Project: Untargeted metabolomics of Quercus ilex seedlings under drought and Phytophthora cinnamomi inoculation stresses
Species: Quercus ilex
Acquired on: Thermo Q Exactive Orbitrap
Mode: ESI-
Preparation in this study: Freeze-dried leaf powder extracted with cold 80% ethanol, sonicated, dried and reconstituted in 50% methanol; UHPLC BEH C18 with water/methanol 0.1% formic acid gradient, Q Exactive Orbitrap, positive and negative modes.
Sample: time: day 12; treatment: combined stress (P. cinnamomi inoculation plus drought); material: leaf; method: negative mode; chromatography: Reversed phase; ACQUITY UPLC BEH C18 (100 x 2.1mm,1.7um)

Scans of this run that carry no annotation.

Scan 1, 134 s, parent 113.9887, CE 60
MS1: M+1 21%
+ (below 10%) | 113.989
+++ (above 40% of base peak) | 68.996 69.999

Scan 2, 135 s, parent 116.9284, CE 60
+++ (above 40% of base peak) | 99.926 116.929

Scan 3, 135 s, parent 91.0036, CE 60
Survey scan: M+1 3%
+++ (above 40% of base peak) | 54.399 55.777 60.793 61.278 70.294 73.835 77.481 78.463

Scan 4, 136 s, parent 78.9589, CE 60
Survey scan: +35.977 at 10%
+ (below 10%) | 62.964
+++ (above 40% of base peak) | 78.959

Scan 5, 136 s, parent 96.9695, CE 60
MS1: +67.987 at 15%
+ (below 10%) | 96.970
+++ (above 40% of base peak) | 78.959

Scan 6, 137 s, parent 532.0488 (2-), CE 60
++ (10-40%) | 125.025 145.030 190.029 201.019 203.034 229.015 231.030
+++ (above 40% of base peak) | 249.040 275.020 300.999

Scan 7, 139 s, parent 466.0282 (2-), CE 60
++ (10-40%) | 125.024 145.030 173.024 201.019 229.014 245.009 257.010 274.012
+++ (above 40% of base peak) | 275.020 300.999

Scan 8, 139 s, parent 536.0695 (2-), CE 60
+ (below 10%) | 125.025 145.029 189.020 289.074
++ (10-40%) | 229.015 249.041 275.020 283.998 299.991
+++ (above 40% of base peak) | 300.999

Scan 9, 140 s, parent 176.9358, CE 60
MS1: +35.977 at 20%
+ (below 10%) | 158.926 176.936
+++ (above 40% of base peak) | 78.959

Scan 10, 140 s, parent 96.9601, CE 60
+++ (above 40% of base peak) | 78.959

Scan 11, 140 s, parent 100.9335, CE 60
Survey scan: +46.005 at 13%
+ (below 10%) | 59.014 73.029
++ (10-40%) | 83.931
+++ (above 40% of base peak) | 100.934

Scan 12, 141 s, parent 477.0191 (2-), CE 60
++ (10-40%) | 91.462 145.030 229.013 257.007 275.019 299.992 452.985 708.574
+++ (above 40% of base peak) | 300.999 322.981

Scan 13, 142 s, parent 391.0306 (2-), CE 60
++ (10-40%) | 123.009 145.030 169.015 173.024 201.019 203.035 275.020 391.033
+++ (above 40% of base peak) | 125.024 300.999

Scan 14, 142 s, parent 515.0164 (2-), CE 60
++ (10-40%) | 91.465 96.969 145.030 229.014 257.010 274.011
+++ (above 40% of base peak) | 78.959 91.459 275.020 300.999

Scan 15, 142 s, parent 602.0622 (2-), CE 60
++ (10-40%) | 123.045 125.025 229.013 289.072 455.661 493.005 554.953
+++ (above 40% of base peak) | 275.020 300.997 467.029

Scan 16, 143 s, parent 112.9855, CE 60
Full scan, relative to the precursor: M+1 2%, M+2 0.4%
+++ (above 40% of base peak) | 68.996

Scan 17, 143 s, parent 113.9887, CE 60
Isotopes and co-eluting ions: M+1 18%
+ (below 10%) | 113.989
+++ (above 40% of base peak) | 68.996 69.999

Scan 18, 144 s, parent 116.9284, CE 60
+ (below 10%) | 59.014
+++ (above 40% of base peak) | 99.926 116.929

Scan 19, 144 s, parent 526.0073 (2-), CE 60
++ (10-40%) | 78.959 145.030 189.020 201.020 228.007 275.020 299.990 322.981 946.500
+++ (above 40% of base peak) | 300.999

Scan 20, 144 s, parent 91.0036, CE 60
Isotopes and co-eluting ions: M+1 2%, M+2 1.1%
+++ (above 40% of base peak) | 50.630 55.438 57.221 68.602 88.465

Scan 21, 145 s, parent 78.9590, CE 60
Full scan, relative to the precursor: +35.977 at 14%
+ (below 10%) | 62.964
+++ (above 40% of base peak) | 78.959

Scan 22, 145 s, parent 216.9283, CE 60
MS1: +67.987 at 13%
+ (below 10%) | 96.961
+++ (above 40% of base peak) | 78.959 96.970

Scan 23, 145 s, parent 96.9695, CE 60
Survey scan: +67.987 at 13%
+ (below 10%) | 96.970
+++ (above 40% of base peak) | 78.959

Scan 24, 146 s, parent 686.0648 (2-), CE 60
+++ (above 40% of base peak) | 95.014 123.009 125.024 249.041 275.019 289.074 301.001 467.027 493.004 1106.237

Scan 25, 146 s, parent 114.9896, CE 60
+ (below 10%) | 78.959
++ (10-40%) | 97.931
+++ (above 40% of base peak) | 68.996

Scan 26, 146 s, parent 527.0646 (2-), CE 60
++ (10-40%) | 91.464 125.025 343.009 421.045 766.579
+++ (above 40% of base peak) | 91.458 109.030 123.045 289.073 300.999

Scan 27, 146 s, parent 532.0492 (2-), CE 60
++ (10-40%) | 203.033 229.015 248.029 275.021 530.392 710.302 782.487 952.709
+++ (above 40% of base peak) | 249.040 300.999

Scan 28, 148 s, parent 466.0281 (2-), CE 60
++ (10-40%) | 78.959 91.457 145.030 173.025 247.858 273.004 790.709
+++ (above 40% of base peak) | 91.463 275.019 300.999

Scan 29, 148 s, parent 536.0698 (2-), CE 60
+ (below 10%) | 123.045 145.030 173.025 201.020 289.072 299.992
++ (10-40%) | 229.014 249.041 275.020
+++ (above 40% of base peak) | 300.999

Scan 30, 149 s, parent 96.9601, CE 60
+++ (above 40% of base peak) | 78.959

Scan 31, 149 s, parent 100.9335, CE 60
+ (below 10%) | 59.014 73.029
++ (10-40%) | 83.931
+++ (above 40% of base peak) | 100.934

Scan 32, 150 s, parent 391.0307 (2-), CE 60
++ (10-40%) | 124.017 145.030 169.014 173.025 229.014 257.010 391.031
+++ (above 40% of base peak) | 125.025 275.020 300.999

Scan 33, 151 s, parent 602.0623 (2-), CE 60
++ (10-40%) | 91.463 123.045 145.030 229.014 249.041 493.008
+++ (above 40% of base peak) | 275.020 289.073 300.999 467.027

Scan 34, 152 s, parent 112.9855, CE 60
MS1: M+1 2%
+++ (above 40% of base peak) | 68.996

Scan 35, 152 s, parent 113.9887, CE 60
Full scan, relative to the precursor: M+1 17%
+ (below 10%) | 113.989
+++ (above 40% of base peak) | 68.996 69.999

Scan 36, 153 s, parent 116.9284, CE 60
+++ (above 40% of base peak) | 99.926 116.929

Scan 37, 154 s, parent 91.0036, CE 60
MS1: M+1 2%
+++ (above 40% of base peak) | 50.791 53.451 53.937 58.015 87.198

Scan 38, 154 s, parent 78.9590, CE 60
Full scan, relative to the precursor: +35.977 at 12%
+ (below 10%) | 62.964
+++ (above 40% of base peak) | 78.959

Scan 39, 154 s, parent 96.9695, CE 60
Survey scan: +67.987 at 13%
+ (below 10%) | 96.970
+++ (above 40% of base peak) | 78.959

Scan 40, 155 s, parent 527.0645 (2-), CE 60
++ (10-40%) | 109.030 123.046 137.025 151.040 275.021 315.016 421.042
+++ (above 40% of base peak) | 289.071 300.999 343.009

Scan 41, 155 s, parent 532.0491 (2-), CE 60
++ (10-40%) | 125.025 145.029 203.035 229.015 231.032
+++ (above 40% of base peak) | 91.458 91.465 249.040 275.021 300.998

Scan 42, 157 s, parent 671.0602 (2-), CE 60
++ (10-40%) | 95.014 123.009 125.025 145.030 150.032 173.024 229.015 275.019 299.992
+++ (above 40% of base peak) | 300.999

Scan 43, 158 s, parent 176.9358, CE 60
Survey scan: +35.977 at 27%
+ (below 10%) | 158.926 176.936
+++ (above 40% of base peak) | 78.959

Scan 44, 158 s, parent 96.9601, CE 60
+++ (above 40% of base peak) | 78.959

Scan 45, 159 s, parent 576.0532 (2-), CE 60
++ (10-40%) | 109.029 123.045 125.025 137.025 275.021 299.020 299.991 382.026
+++ (above 40% of base peak) | 289.072 300.999

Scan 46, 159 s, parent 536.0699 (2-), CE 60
+ (below 10%) | 125.025 229.014 302.003 783.082 875.986
++ (10-40%) | 173.025 245.009 249.041 275.020
+++ (above 40% of base peak) | 300.999

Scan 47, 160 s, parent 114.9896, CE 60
++ (10-40%) | 97.931
+++ (above 40% of base peak) | 68.996

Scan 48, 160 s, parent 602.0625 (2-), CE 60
++ (10-40%) | 123.045 137.025 145.029 249.039
+++ (above 40% of base peak) | 91.460 275.019 289.072 300.999 467.025 493.006

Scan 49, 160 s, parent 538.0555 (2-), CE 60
++ (10-40%) | 91.460 123.045 229.014 299.992
+++ (above 40% of base peak) | 137.025 275.022 299.019 300.999 311.055 322.982

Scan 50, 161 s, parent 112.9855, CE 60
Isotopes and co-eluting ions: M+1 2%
+++ (above 40% of base peak) | 68.996

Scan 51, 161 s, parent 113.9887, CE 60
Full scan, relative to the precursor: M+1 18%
+ (below 10%) | 113.989
+++ (above 40% of base peak) | 68.996 69.999

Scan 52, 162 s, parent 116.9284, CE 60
+++ (above 40% of base peak) | 99.926 116.929

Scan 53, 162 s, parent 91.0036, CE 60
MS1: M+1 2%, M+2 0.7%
+++ (above 40% of base peak) | 54.536 67.485 80.670

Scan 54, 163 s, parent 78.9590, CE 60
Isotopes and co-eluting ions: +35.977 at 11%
+ (below 10%) | 62.964
+++ (above 40% of base peak) | 78.959

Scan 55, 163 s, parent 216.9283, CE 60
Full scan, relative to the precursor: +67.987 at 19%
+++ (above 40% of base peak) | 78.959 96.970

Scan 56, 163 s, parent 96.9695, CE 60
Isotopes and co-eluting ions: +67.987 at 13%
+ (below 10%) | 96.970
+++ (above 40% of base peak) | 78.959

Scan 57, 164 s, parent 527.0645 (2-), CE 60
++ (10-40%) | 91.461 109.030 137.025 275.020 289.072 299.020 299.991 315.016 343.008
+++ (above 40% of base peak) | 300.999

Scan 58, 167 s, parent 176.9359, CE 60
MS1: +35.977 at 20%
+ (below 10%) | 158.925 176.936
+++ (above 40% of base peak) | 78.959

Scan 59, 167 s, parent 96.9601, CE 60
+++ (above 40% of base peak) | 78.959

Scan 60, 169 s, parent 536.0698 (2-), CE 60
+ (below 10%) | 145.030 173.024 201.019 257.009 289.073
++ (10-40%) | 229.014 249.041 275.020 421.040
+++ (above 40% of base peak) | 301.000

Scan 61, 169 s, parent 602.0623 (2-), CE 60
++ (10-40%) | 109.030 123.045 125.024 137.025 229.014
+++ (above 40% of base peak) | 275.020 289.072 300.999 467.026 493.007

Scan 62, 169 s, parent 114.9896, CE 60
+ (below 10%) | 78.959
++ (10-40%) | 97.931
+++ (above 40% of base peak) | 68.996

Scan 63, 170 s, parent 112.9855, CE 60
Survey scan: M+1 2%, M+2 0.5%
+++ (above 40% of base peak) | 68.996

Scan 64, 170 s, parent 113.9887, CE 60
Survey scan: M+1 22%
+ (below 10%) | 113.989
+++ (above 40% of base peak) | 68.996 69.999

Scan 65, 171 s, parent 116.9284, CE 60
+++ (above 40% of base peak) | 99.926 116.929

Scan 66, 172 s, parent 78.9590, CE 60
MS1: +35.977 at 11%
+ (below 10%) | 62.964
+++ (above 40% of base peak) | 78.959

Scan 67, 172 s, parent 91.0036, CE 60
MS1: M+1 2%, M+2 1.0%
+++ (above 40% of base peak) | 56.531 57.221 64.686 66.018 70.575

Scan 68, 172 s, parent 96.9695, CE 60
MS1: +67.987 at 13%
+ (below 10%) | 96.970
+++ (above 40% of base peak) | 78.959

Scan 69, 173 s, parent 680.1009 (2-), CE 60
+ (below 10%) | 123.046 249.041
++ (10-40%) | 125.024 145.030 161.025 229.015 275.021 289.073 299.990
+++ (above 40% of base peak) | 300.999

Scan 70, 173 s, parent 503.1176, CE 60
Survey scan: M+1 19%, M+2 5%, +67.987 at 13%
+++ (above 40% of base peak) | 78.959 96.970

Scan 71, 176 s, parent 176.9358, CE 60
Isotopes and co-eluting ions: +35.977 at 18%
+ (below 10%) | 158.926 176.936
+++ (above 40% of base peak) | 78.959

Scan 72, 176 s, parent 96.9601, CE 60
+++ (above 40% of base peak) | 78.959

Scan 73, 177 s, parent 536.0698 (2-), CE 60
+ (below 10%) | 123.045 145.029 151.040 201.020 283.998 289.072
++ (10-40%) | 229.015 249.040 275.020
+++ (above 40% of base peak) | 300.999

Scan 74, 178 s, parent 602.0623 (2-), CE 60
++ (10-40%) | 109.029 125.025 137.024 229.014 257.009 467.029 493.005
+++ (above 40% of base peak) | 275.019 289.072 300.999

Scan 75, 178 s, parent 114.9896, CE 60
++ (10-40%) | 97.931
+++ (above 40% of base peak) | 68.996

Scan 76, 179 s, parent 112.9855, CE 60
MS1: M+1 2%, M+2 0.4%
+++ (above 40% of base peak) | 68.996

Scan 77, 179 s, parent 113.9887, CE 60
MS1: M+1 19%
+++ (above 40% of base peak) | 68.996 69.999

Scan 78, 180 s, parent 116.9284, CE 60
+++ (above 40% of base peak) | 99.926 116.929

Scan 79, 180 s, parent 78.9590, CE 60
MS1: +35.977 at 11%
+ (below 10%) | 62.964
+++ (above 40% of base peak) | 78.959

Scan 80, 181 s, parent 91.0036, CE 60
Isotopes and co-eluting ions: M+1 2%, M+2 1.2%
+++ (above 40% of base peak) | 51.330 52.431 57.836 62.838 65.144 80.605 81.242 83.827 86.369

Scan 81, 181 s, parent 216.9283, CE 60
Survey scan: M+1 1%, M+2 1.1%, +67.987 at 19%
+ (below 10%) | 96.960
+++ (above 40% of base peak) | 78.959 96.970

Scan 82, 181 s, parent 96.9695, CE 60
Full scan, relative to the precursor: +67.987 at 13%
+ (below 10%) | 96.970
+++ (above 40% of base peak) | 78.959

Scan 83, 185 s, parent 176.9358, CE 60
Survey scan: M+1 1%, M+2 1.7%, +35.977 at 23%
+ (below 10%) | 158.925 176.936
+++ (above 40% of base peak) | 78.959

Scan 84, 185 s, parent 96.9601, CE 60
+++ (above 40% of base peak) | 78.959

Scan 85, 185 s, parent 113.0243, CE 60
+++ (above 40% of base peak) | 68.996

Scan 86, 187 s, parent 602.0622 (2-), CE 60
++ (10-40%) | 123.045 137.025 145.030 229.014 231.031 493.005
+++ (above 40% of base peak) | 275.020 289.072 300.999 467.027

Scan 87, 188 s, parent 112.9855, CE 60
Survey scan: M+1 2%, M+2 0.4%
+++ (above 40% of base peak) | 68.996

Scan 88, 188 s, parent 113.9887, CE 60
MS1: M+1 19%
+ (below 10%) | 113.989
+++ (above 40% of base peak) | 68.996 69.999

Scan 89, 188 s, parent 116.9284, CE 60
+++ (above 40% of base peak) | 99.926 116.929

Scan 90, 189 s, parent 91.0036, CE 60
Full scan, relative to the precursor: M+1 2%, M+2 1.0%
+++ (above 40% of base peak) | 60.212 65.145

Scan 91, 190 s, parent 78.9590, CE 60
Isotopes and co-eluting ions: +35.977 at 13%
+ (below 10%) | 62.964
+++ (above 40% of base peak) | 78.959

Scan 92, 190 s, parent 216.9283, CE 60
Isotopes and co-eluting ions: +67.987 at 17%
+ (below 10%) | 96.961
+++ (above 40% of base peak) | 78.959 96.970

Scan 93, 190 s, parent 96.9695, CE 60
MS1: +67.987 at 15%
++ (10-40%) | 96.970
+++ (above 40% of base peak) | 78.959

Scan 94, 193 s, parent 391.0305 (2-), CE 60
++ (10-40%) | 125.025 147.046 169.015 201.019 229.015 230.023 391.030 774.809
+++ (above 40% of base peak) | 275.022 300.998

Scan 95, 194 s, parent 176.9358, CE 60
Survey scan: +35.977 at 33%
+ (below 10%) | 158.926 176.936
+++ (above 40% of base peak) | 78.959

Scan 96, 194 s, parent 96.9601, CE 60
+++ (above 40% of base peak) | 78.959

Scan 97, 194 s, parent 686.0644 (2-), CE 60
++ (10-40%) | 299.992
+++ (above 40% of base peak) | 95.014 123.009 123.045 125.025 249.040 275.020 289.072 300.997 493.004

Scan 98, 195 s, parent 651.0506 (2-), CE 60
++ (10-40%) | 109.030 123.045 125.025 137.025 457.023
+++ (above 40% of base peak) | 275.021 289.072 300.999 467.026 493.005

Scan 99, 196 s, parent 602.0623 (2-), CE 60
++ (10-40%) | 109.030 123.045 125.025 137.025 249.040 493.006
+++ (above 40% of base peak) | 275.020 289.072 300.999 467.026

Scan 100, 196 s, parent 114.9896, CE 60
++ (10-40%) | 97.931
+++ (above 40% of base peak) | 68.996

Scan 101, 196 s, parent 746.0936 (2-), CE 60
++ (10-40%) | 109.030 137.025 161.025 249.040 299.990 407.078
+++ (above 40% of base peak) | 125.024 289.072 300.999 467.025

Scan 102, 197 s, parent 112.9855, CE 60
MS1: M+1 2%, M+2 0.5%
+++ (above 40% of base peak) | 68.996

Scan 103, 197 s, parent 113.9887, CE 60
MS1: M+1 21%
+ (below 10%) | 113.989
+++ (above 40% of base peak) | 68.996 69.999

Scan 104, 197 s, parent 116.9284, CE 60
+++ (above 40% of base peak) | 99.926 116.929

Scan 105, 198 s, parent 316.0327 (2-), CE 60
++ (10-40%) | 78.959 95.014 247.858 275.020 316.033
+++ (above 40% of base peak) | 123.009 124.017 125.025 169.014 301.000

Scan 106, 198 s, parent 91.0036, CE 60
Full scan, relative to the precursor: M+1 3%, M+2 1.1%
+++ (above 40% of base peak) | 51.005 52.765 53.880 64.419 76.893

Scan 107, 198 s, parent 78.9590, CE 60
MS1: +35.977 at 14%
+ (below 10%) | 62.964
+++ (above 40% of base peak) | 78.959

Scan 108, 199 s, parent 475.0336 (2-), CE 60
++ (10-40%) | 145.030 229.015 257.009 274.013
+++ (above 40% of base peak) | 95.014 123.009 125.024 169.014 275.020 301.000

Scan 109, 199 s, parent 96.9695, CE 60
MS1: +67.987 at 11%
+ (below 10%) | 96.970
+++ (above 40% of base peak) | 78.959

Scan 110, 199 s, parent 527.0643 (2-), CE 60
++ (10-40%) | 109.029 123.046 275.020 289.072 299.021 299.991 315.014 343.010 421.042
+++ (above 40% of base peak) | 300.999

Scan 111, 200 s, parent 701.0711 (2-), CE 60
++ (10-40%) | 123.009 125.024 145.030 161.025 231.030 275.021 285.005 299.992
+++ (above 40% of base peak) | 249.041 301.000

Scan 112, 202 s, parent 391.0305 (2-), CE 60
++ (10-40%) | 125.025 145.030 169.014 173.024 201.020 229.015 257.009 391.030
+++ (above 40% of base peak) | 275.020 300.999

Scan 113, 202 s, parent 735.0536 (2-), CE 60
++ (10-40%) | 109.030 274.012 299.990 493.005
+++ (above 40% of base peak) | 123.009 275.019 289.074 300.999 457.022 467.025

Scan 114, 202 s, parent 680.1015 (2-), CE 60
+ (below 10%) | 137.025
++ (10-40%) | 123.045 125.024 161.024 229.015 249.041 275.020 289.072 783.068
+++ (above 40% of base peak) | 300.999

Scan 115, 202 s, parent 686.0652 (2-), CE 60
++ (10-40%) | 95.014 123.009 299.991
+++ (above 40% of base peak) | 125.024 249.041 275.020 289.073 300.999 467.024 493.003

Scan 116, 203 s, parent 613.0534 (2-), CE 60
++ (10-40%) | 91.460 137.025 161.025 229.014 249.040 289.073 299.992 322.981
+++ (above 40% of base peak) | 275.020 300.999

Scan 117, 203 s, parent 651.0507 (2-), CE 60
++ (10-40%) | 109.030 245.082 249.040 299.991 457.024
+++ (above 40% of base peak) | 275.020 289.073 300.999 467.024 493.006

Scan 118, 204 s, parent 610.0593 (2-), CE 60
++ (10-40%) | 91.460 109.030 299.991
+++ (above 40% of base peak) | 125.024 137.024 275.020 300.999 305.068 467.026 493.007
